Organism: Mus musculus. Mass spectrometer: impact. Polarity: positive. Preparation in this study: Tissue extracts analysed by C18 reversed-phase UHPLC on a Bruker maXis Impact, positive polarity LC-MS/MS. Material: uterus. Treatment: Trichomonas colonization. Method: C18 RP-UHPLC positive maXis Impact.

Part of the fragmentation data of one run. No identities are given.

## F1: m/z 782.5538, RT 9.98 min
{86.0953, 82}
{146.9796, 577}
{164.9903, 49}
{184.0706, 1000}
{185.0741, 47}
{441.2260, 16}
{465.2310, 17}
{575.4932, 121}
{576.4952, 47}
{577.5087, 62}
{578.5111, 37}
{597.4732, 197}
{598.4792, 106}
{599.4892, 123}
{600.4903, 57}
{721.4649, 232}
{722.4712, 80}
{723.4777, 156}
{724.4844, 69}
{725.4835, 17}
{780.5365, 297}
{782.5518, 240}

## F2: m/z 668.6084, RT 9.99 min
{158.9655, 30}
{226.9467, 109}
{283.2592, 1000}
{284.2597, 141}
{285.2573, 38}
{309.2785, 41}
{311.2898, 936}
{312.2930, 167}
{333.1950, 28}
{339.2848, 25}
{648.7666, 41}
{649.0944, 38}
{649.4282, 25}
{665.4386, 36}
{666.4180, 26}
{668.6072, 399}

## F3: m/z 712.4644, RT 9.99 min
{311.2873, 221}
{325.2748, 66}
{710.6453, 85}
{712.4652, 1000}

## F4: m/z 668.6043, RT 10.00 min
{90.9753, 26}
{158.9624, 57}
{226.9482, 128}
{283.2585, 969}
{284.2599, 178}
{285.2650, 37}
{309.2859, 27}
{311.2896, 1000}
{312.2927, 254}
{648.7551, 49}
{649.0797, 38}
{649.4406, 25}
{668.6064, 453}

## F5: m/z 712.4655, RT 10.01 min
{311.2870, 220}
{312.2961, 60}
{325.2690, 57}
{420.8499, 50}
{710.6514, 89}
{712.4647, 1000}

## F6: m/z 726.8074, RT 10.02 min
{184.0710, 215}
{685.4169, 224}
{686.4256, 160}
{723.5462, 239}
{724.5410, 73}
{726.8032, 1000}

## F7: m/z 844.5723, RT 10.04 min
{117.0873, 21}
{146.9813, 56}
{184.0721, 83}
{226.9505, 21}
{597.4723, 20}
{721.4615, 35}
{780.5423, 65}
{781.5400, 48}
{782.5485, 32}
{788.4803, 23}
{790.5275, 21}
{844.5671, 1000}

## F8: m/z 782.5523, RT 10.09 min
{86.0954, 49}
{124.9989, 23}
{146.9796, 441}
{164.9900, 37}
{184.0705, 1000}
{185.0747, 31}
{575.4903, 76}
{576.4919, 42}
{577.5109, 70}
{578.5126, 32}
{597.4754, 205}
{598.4792, 78}
{599.4907, 119}
{600.4902, 43}
{721.4652, 213}
{722.4700, 87}
{723.4108, 13}
{723.4829, 130}
{724.4813, 38}
{760.8244, 19}
{780.5392, 272}
{782.5541, 226}

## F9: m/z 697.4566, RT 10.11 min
{184.0703, 51}
{226.9485, 236}
{311.2892, 154}
{697.4586, 1000}

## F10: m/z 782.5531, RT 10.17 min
{86.0948, 61}
{124.9981, 17}
{146.9799, 379}
{164.9901, 37}
{184.0707, 1000}
{185.0737, 40}
{575.4955, 76}
{576.4950, 34}
{577.5110, 53}
{578.5126, 34}
{597.4728, 152}
{598.4777, 73}
{599.4893, 92}
{600.4929, 48}
{721.4669, 148}
{722.4699, 66}
{723.4803, 86}
{724.4827, 54}
{760.8319, 21}
{761.1614, 18}
{780.5375, 228}
{782.5527, 165}

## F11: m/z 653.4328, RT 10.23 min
{90.9755, 44}
{158.9626, 38}
{216.9198, 39}
{226.9464, 106}
{269.2437, 68}
{283.2608, 69}
{653.4308, 1000}

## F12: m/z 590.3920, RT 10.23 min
{158.9615, 98}
{184.8881, 55}
{252.8663, 68}
{587.4805, 39}
{587.5386, 436}
{588.5423, 301}
{590.3892, 1000}

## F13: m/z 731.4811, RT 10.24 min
{86.0957, 27}
{158.9609, 40}
{184.0703, 1000}
{185.0727, 25}
{226.9492, 164}
{388.8445, 36}
{731.4787, 302}

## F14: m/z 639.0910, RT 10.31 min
{90.9759, 40}
{158.9643, 52}
{226.9501, 131}
{228.9535, 39}
{255.2289, 116}
{265.9622, 60}
{283.2602, 364}
{284.2605, 99}
{309.2744, 84}
{311.2909, 120}
{639.0878, 1000}

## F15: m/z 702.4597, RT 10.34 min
{90.9777, 58}
{158.9617, 204}
{184.0691, 134}
{226.9480, 1000}
{265.9604, 62}
{294.9337, 61}
{362.9180, 115}
{430.9099, 53}
{440.0100, 59}
{698.9731, 323}
{699.4246, 73}
{699.4816, 259}
{699.9701, 124}
{700.5018, 142}
{702.4587, 893}

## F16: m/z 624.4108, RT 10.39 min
{226.9474, 10}
{269.2450, 17}
{283.2584, 22}
{297.2757, 14}
{393.9633, 20}
{413.9698, 14}
{415.9638, 13}
{455.9794, 20}
{475.9876, 27}
{477.9818, 42}
{539.9973, 109}
{541.0020, 10}
{558.0103, 36}
{622.0189, 1000}
{624.4126, 59}

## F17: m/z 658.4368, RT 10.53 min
{90.9754, 71}
{158.9613, 52}
{226.9517, 133}
{655.4966, 79}
{656.4877, 89}
{658.4391, 1000}

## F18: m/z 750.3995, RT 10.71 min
{158.9601, 11}
{226.9525, 44}
{606.5457, 12}
{693.3362, 17}
{695.3378, 14}
{709.2083, 15}
{709.3715, 1000}
{710.3749, 471}
{711.2311, 15}
{711.3718, 468}
{712.1961, 12}
{712.3761, 174}
{713.3706, 38}
{747.4794, 23}
{750.3983, 25}

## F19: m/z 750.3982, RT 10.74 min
{158.9611, 12}
{226.9479, 19}
{243.9388, 10}
{361.2700, 14}
{693.3368, 20}
{709.3719, 1000}
{710.3757, 494}
{711.2676, 11}
{711.3715, 525}
{712.3753, 178}
{713.3771, 31}
{750.3872, 11}

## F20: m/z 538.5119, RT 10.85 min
{86.0002, 13}
{90.9762, 18}
{129.9863, 73}
{158.9619, 31}
{197.9744, 33}
{200.9527, 12}
{226.9512, 30}
{252.2668, 121}
{253.2687, 25}
{256.2614, 12}
{264.2662, 1000}
{265.2693, 148}
{265.9602, 34}
{266.2734, 14}
{282.2766, 148}
{283.2811, 17}
{490.4972, 10}
{502.4883, 19}
{503.4914, 10}
{520.5022, 26}
{521.4948, 10}

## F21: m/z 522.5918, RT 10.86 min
{216.9178, 26}
{252.2673, 47}
{264.2661, 371}
{265.2710, 54}
{270.3109, 22}
{282.2758, 93}
{520.5769, 26}
{522.5917, 1000}

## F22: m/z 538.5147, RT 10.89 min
{90.9763, 48}
{129.9860, 264}
{158.9639, 96}
{197.9721, 79}
{226.9494, 96}
{252.2657, 109}
{264.2664, 1000}
{265.2693, 280}
{265.9586, 112}
{282.2754, 223}
{283.2803, 77}
{520.5059, 48}

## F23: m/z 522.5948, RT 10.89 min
{90.9768, 31}
{129.9849, 20}
{184.8897, 25}
{252.8754, 30}
{264.2666, 106}
{265.2705, 18}
{270.3127, 30}
{282.2796, 23}
{520.5810, 21}
{522.5917, 1000}

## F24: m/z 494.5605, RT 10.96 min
{90.9756, 129}
{158.9633, 206}
{226.9498, 126}
{242.2865, 26}
{270.3166, 22}
{492.5501, 47}
{494.5612, 1000}

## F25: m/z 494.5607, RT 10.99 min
{90.9744, 129}
{129.9877, 23}
{158.9639, 238}
{226.9487, 156}
{242.2813, 23}
{270.3162, 56}
{492.5442, 65}
{494.5611, 1000}

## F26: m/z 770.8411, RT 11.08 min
{90.9766, 35}
{129.9869, 31}
{158.9620, 98}
{164.0056, 27}
{226.9501, 1000}
{265.9601, 60}
{294.9352, 103}
{362.9214, 235}
{363.9308, 33}
{430.9131, 110}
{629.4868, 44}
{745.4955, 34}

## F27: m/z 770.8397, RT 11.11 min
{90.9750, 77}
{129.9843, 25}
{158.9638, 158}
{184.0697, 32}
{226.9501, 1000}
{227.9548, 51}
{265.9612, 102}
{294.9373, 91}
{362.9224, 203}
{430.9120, 130}
{498.8959, 26}
{727.4554, 38}
{746.1633, 33}
{768.5526, 38}

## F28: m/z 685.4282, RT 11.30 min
{90.9757, 11}
{158.9640, 13}
{226.9525, 17}
{243.9355, 7}
{311.2901, 12}
{667.4495, 11}
{667.7805, 14}
{671.2061, 7}
{682.1271, 9}
{682.1989, 9}
{682.4575, 53}
{682.7904, 30}
{683.1271, 9}
{683.4385, 13}
{685.4309, 1000}

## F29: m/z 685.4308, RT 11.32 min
{682.4550, 6}
{685.4307, 1000}

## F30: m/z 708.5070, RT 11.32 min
{129.9853, 96}
{158.9628, 172}
{197.9691, 73}
{226.9501, 125}
{265.9633, 151}
{336.9279, 54}
{439.2028, 95}
{495.2667, 733}
{496.2659, 187}
{551.3246, 857}
{552.3271, 374}
{553.3296, 53}
{607.3019, 69}
{607.3867, 1000}
{608.3873, 436}
{609.3923, 74}
{663.3808, 51}
{663.4486, 725}
{664.4514, 310}
{665.4506, 79}
{682.4596, 52}
{705.4973, 57}
